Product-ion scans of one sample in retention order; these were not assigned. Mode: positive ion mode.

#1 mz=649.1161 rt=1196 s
m/z	rel_int
156.1147	63
158.9653	58
217.1175	66
217.1937	71
222.0991	73
226.9507	134
228.9527	76
242.9261	117
293.2280	77
306.8903	66
307.1833	60
317.9398	63
327.9148	90
329.1919	63
352.9896	68
364.9393	62
372.1570	60
389.1331	65
394.9023	117
430.9128	120
434.3490	60
447.9006	66
471.7225	74
504.0705	65
509.3977	77
510.3954	106
521.1442	63
526.3916	76
533.3693	60
568.3013	63
579.4822	62
613.3285	58
645.5182	63
647.4481	275
647.4847	98
649.1245	999

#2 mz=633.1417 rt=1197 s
m/z	rel_int
90.9723	36
158.9641	287
173.0749	36
199.0986	35
207.0255	35
224.0579	34
226.9508	340
232.1770	40
270.9977	34
287.0069	39
299.0743	35
309.9799	35
311.2884	70
336.4170	40
355.0788	35
357.0468	33
357.3552	46
362.9244	202
396.2081	43
401.9295	36
430.9149	239
431.9107	38
475.2733	33
484.2625	33
496.9100	33
498.9020	47
499.9093	43
559.4626	42
566.8853	50
600.1790	49
602.8785	40
613.4608	36
629.3985	34
630.6360	39
631.4443	129
633.1499	999

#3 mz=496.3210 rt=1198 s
m/z	rel_int
157.1034	47
158.9639	287
190.0293	56
216.9178	52
221.1240	55
226.9516	597
227.9532	91
256.1641	49
257.1174	47
267.1550	69
276.1562	79
278.2472	47
294.9464	163
306.9457	47
310.8812	56
320.0545	67
357.1446	49
358.9455	59
362.8317	47
362.9249	201
427.1115	51
430.9106	76
431.7598	61
441.2924	100
455.3221	52
466.3940	55
477.4323	68
482.4029	56
485.3318	100
485.8538	50
486.3496	55
487.4476	67
494.3467	120
494.5263	55
494.5609	54
496.3242	999

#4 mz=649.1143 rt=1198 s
m/z	rel_int
100.1115	89
109.1076	112
158.9645	190
173.1004	93
193.1700	110
217.1025	139
243.9377	82
306.8934	114
320.8776	95
333.1613	89
340.3492	82
352.1595	95
357.1258	84
362.9189	86
383.0902	93
394.8899	99
412.1246	91
421.3640	114
430.9413	99
444.0000	84
447.8974	171
465.2154	91
509.3973	93
510.4009	131
512.1184	89
560.6448	103
581.1453	99
645.3506	93
645.4455	95
645.4833	91
646.4994	223
646.5646	93
646.6102	137
647.4229	143
647.5142	211
649.1235	999

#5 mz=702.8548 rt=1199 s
m/z	rel_int
113.9456	93
139.8952	79
158.9626	294
202.9396	88
218.9161	68
219.0487	70
226.9502	999
237.8772	68
242.9258	84
281.2004	72
295.9645	77
296.0946	82
298.9165	75
329.2499	141
343.4042	79
362.9284	276
367.1862	75
430.9109	609
432.9013	79
433.9311	88
469.1369	81
498.9002	192
500.9120	70
501.3085	68
527.4335	73
555.2018	86
559.2988	72
566.8926	129
594.4354	70
610.9454	68
634.9379	100
639.5089	81
666.4078	84
699.5348	73
699.6440	72
700.4526	86

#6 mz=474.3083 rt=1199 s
m/z	rel_int
166.0898	62
183.1407	70
200.9481	109
214.1161	50
226.9476	32
242.9295	32
268.9542	51
270.9761	48
298.1875	85
317.9258	61
336.9212	44
339.1611	54
351.1934	56
351.6747	50
351.7083	58
387.2275	61
405.1048	52
431.2024	50
432.3025	48
433.3087	48
449.8157	61
459.2357	54
459.4277	63
463.3523	75
463.8366	54
471.2467	50
471.3396	65
472.2244	61
472.3282	61
474.3154	999

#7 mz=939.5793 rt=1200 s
m/z	rel_int
106.9476	175
158.9616	227
201.9824	188
217.1000	227
226.9530	999
265.9617	319
279.0935	201
336.2716	196
362.9261	663
366.1801	166
388.8467	170
401.9303	214
404.9326	209
430.9156	223
432.9152	175
435.2914	192
441.2916	192
451.3586	179
461.4178	201
462.4274	188
488.8743	205
498.8999	319
509.4015	305
519.2515	183
525.3695	170
561.4237	175
584.8611	175
599.8242	179
634.8527	179
685.4290	175
703.2655	170
760.8319	201
762.4468	175
873.6331	201
937.5756	319
937.7894	244

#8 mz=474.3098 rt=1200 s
m/z	rel_int
86.0297	48
121.0973	58
125.1275	50
158.9640	34
200.1336	43
200.9426	53
221.1390	62
226.9542	51
247.1690	51
254.1422	41
270.9830	34
337.1624	58
338.1440	50
338.9298	44
359.9299	37
377.1959	43
405.1444	59
422.2718	51
425.1191	41
438.2150	43
449.3088	40
459.4101	48
463.3304	43
471.2944	48
471.3421	60
472.1151	38
474.3114	999

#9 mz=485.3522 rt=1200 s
m/z	rel_int
65.9947	88
216.9263	64
223.1146	92
226.9466	83
265.9570	69
282.9483	109
283.0956	88
294.9242	86
333.9503	86
349.1817	100
350.9767	77
411.1154	66
417.9109	90
420.9803	85
441.2972	85
442.2988	100
443.3012	85
444.3104	92
452.2965	75
453.3172	68
482.2560	120
482.4251	139
483.3370	347
485.3594	999

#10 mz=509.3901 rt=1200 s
m/z	rel_int
106.9496	233
111.1142	207
123.1141	197
124.9228	212
164.1535	186
177.1568	254
191.7757	197
203.1776	207
205.2026	223
226.9505	186
231.2108	243
287.1386	186
309.1257	197
355.1428	243
357.1448	202
376.8945	264
378.8948	300
431.9214	212
438.2191	197
441.3004	999
442.1319	228
442.2958	212
444.3233	269
467.3891	295
468.3676	192
469.3456	362
474.3087	352
474.8226	523
475.3089	197
475.8335	207
485.4080	223
486.4334	197
487.2678	248
489.8105	197
507.2249	233
507.4392	264

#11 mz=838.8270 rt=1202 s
m/z	rel_int
76.0126	48
99.0983	50
106.9206	57
130.9328	57
158.9633	131
159.8141	49
172.1458	57
173.0775	999
174.0857	52
175.0830	86
175.1183	74
226.9508	616
294.9372	66
348.3820	49
354.8910	53
362.9258	123
430.9159	160
487.4207	51
498.8925	90
500.9240	47
543.1249	54
566.8821	347
578.7769	48
613.4734	47
631.4654	51
634.8668	94
636.8864	70
664.6191	49
671.1774	51
702.8713	235
703.8770	54
704.8730	96
736.8766	49
770.8375	99
771.8644	68
776.0297	49

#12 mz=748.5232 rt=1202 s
m/z	rel_int
226.9485	58
237.2262	62
242.9251	49
253.1528	52
255.0660	60
265.9606	106
276.9404	63
281.2463	50
313.1802	50
319.2144	49
320.1784	51
328.0294	60
337.1618	56
354.8310	50
387.2813	50
472.8893	58
487.3900	54
524.3168	66
527.4504	66
554.3518	68
555.1769	67
573.4884	60
610.9634	58
612.4352	59
647.9666	66
664.5576	54
682.2209	55
685.4315	84
702.5934	54
709.3707	111
730.4872	54
730.5350	89
745.4899	80
745.5845	58
746.5873	50
748.5312	999

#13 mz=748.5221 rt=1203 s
m/z	rel_int
158.9646	57
200.9537	36
203.0523	31
216.9283	42
223.0813	32
226.9520	68
242.9263	65
273.1771	38
276.9435	31
337.2638	34
379.2310	32
448.3842	31
471.9329	33
478.8066	33
498.2321	38
506.3214	32
526.3306	32
548.1362	32
550.3425	34
566.4127	33
574.6992	32
581.1537	38
586.4787	42
671.5378	33
685.4382	52
708.8105	34
709.3898	68
709.4996	33
710.3735	87
711.3799	69
715.0079	33
745.4843	70
745.6762	41
746.4672	56
746.5859	38
748.5291	999

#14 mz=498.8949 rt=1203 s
m/z	rel_int
49.0148	49
90.9779	57
105.0028	58
106.9946	59
127.1098	49
150.0493	63
158.9641	100
171.0063	55
200.7841	59
226.9493	999
226.9836	61
227.9597	69
280.8023	54
294.9367	55
295.0875	61
326.2076	49
362.0163	65
362.9295	107
399.2399	62
400.3064	75
430.9064	92
431.9161	74
434.3310	53
441.2841	55
451.3392	49
454.8598	54
455.3227	66
457.4018	50
470.1833	50
496.2571	90
496.3183	158
496.3857	65
496.8269	88
497.1087	63
497.2397	62
497.3337	101

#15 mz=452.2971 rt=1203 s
m/z	rel_int
57.0535	68
139.8500	50
141.8412	62
149.1315	81
151.1435	59
158.9671	51
162.1296	59
163.1426	49
189.1602	50
191.1775	180
203.1033	71
203.1828	98
219.2141	37
230.2578	56
289.2801	55
313.2820	54
315.1010	62
318.9830	46
321.2443	47
329.1620	49
329.6677	46
330.1811	62
368.9184	52
382.2874	46
383.0810	66
383.1869	56
385.1705	77
409.3863	171
411.3793	51
441.3066	50
449.3632	50
450.3198	41
450.4044	51
452.3018	999

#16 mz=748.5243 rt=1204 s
m/z	rel_int
138.9759	13
158.9622	15
217.1030	14
220.7747	15
224.9373	14
226.9505	24
227.9473	13
242.9387	14
269.9630	14
270.9792	21
305.0409	13
308.8942	15
318.2290	14
336.9161	14
469.3123	14
474.9111	21
479.3035	13
496.3271	16
533.8967	18
608.8717	21
650.1317	15
667.7527	14
674.7140	15
683.0580	18
685.4366	25
706.0213	15
709.3781	49
710.3981	17
722.5643	14
724.1113	15
730.5268	17
744.1937	15
745.4796	42
746.4583	16
746.4950	33
748.5325	999

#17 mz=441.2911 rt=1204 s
m/z	rel_int
117.0812	66
161.1327	83
162.2083	89
170.0760	71
170.9987	66
201.1595	75
211.8213	66
230.0677	62
281.1828	64
306.8781	62
344.9278	82
358.7671	73
371.1562	78
372.1830	80
374.2708	67
375.2302	64
381.7120	69
409.3812	66
412.7749	85
420.7346	73
421.3639	99
422.3663	75
438.2564	124
438.7601	64
439.1456	48
439.2272	75
439.2752	90
439.3732	169
441.2975	999

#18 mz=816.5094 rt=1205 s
m/z	rel_int
134.9949	52
150.1079	47
150.1269	175
151.1296	69
181.9408	47
201.9818	59
219.1099	57
226.9510	134
242.9250	50
325.1590	48
330.2356	62
335.2312	67
346.0195	57
362.9289	50
382.1671	45
430.9119	56
449.3797	47
476.7014	52
494.2244	55
518.3038	91
543.8208	58
545.1723	52
547.9921	63
548.0853	59
601.3833	49
679.4631	45
743.1788	52
746.4868	52
748.1279	60
748.5310	999
749.5369	404
750.5330	150
770.5159	70
770.6195	51
790.8928	60
814.4968	51

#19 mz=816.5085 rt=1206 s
m/z	rel_int
106.9497	46
150.1262	156
158.9676	41
171.1578	52
195.0753	47
226.9454	71
242.9317	55
259.9049	43
269.1335	42
299.1985	41
302.0663	43
304.7392	47
308.8878	48
310.9095	48
320.8529	44
328.1490	44
331.1845	50
362.9316	65
376.8907	41
385.1502	48
430.9086	81
452.3050	47
491.2476	48
496.3212	47
509.3885	42
603.4166	45
685.4255	58
686.4408	43
702.8657	42
726.3693	53
745.9881	55
748.5272	999
749.5366	339
750.5408	175
751.5267	63
770.5203	80

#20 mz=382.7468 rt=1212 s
m/z	rel_int
107.0874	77
111.1162	84
174.8883	73
201.0111	82
214.9142	141
216.9471	75
219.0165	93
231.0290	80
231.0986	77
248.9744	68
254.9295	77
257.1110	77
273.2532	70
282.8878	87
295.1937	109
300.9116	103
306.1720	73
312.1844	73
314.0122	70
326.3412	82
330.2395	73
333.3900	71
337.6994	70
340.8118	84
343.2486	80
344.8841	84
351.1665	73
357.8933	98
369.2287	82
370.2245	75
371.2009	71
373.7361	82
374.7449	93
382.7504	999

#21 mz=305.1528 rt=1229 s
m/z	rel_int
101.8575	33
143.8575	42
151.9596	30
162.8656	36
163.8679	36
172.8664	44
176.9711	44
179.8796	31
184.8844	29
188.0179	30
194.1116	40
203.8816	29
206.8765	40
218.8626	41
221.9593	29
224.8778	38
227.8994	44
228.8830	35
232.9357	32
236.8772	29
244.0401	30
245.8968	54
252.8712	31
262.8513	112
263.8672	67
263.9001	38
267.9068	35
268.9144	51
273.8951	34
273.9511	35
277.1360	32
280.8587	65
284.8830	32
299.7802	36
305.1548	999

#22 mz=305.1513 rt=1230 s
m/z	rel_int
129.1241	308
131.9599	349
141.9696	301
143.8595	438
170.9652	315
172.8590	301
175.8663	301
179.8772	500
180.8822	342
190.8734	657
208.8801	329
213.8568	294
222.8560	329
225.8880	363
226.9009	390
228.9465	411
229.0314	329
234.9544	287
237.8708	287
238.0028	301
245.8918	513
253.8895	335
254.8757	294
261.8691	315
262.1075	301
263.2430	329
263.8642	322
263.9037	397
264.9120	383
272.8712	349
276.8989	329
280.8643	999
288.9323	315
298.8659	342
300.7256	363
303.1638	342

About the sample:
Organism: Peltigera hymenina (lichen)
MS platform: maXis
Method: UHPLC C18, Maxis Q-TOF, positive ESI
Extract: 50:50 acetonitrile/water
Material: lichen surface scrape
Title: Peltigera sp Lichen Average Surface Scrape
Accession: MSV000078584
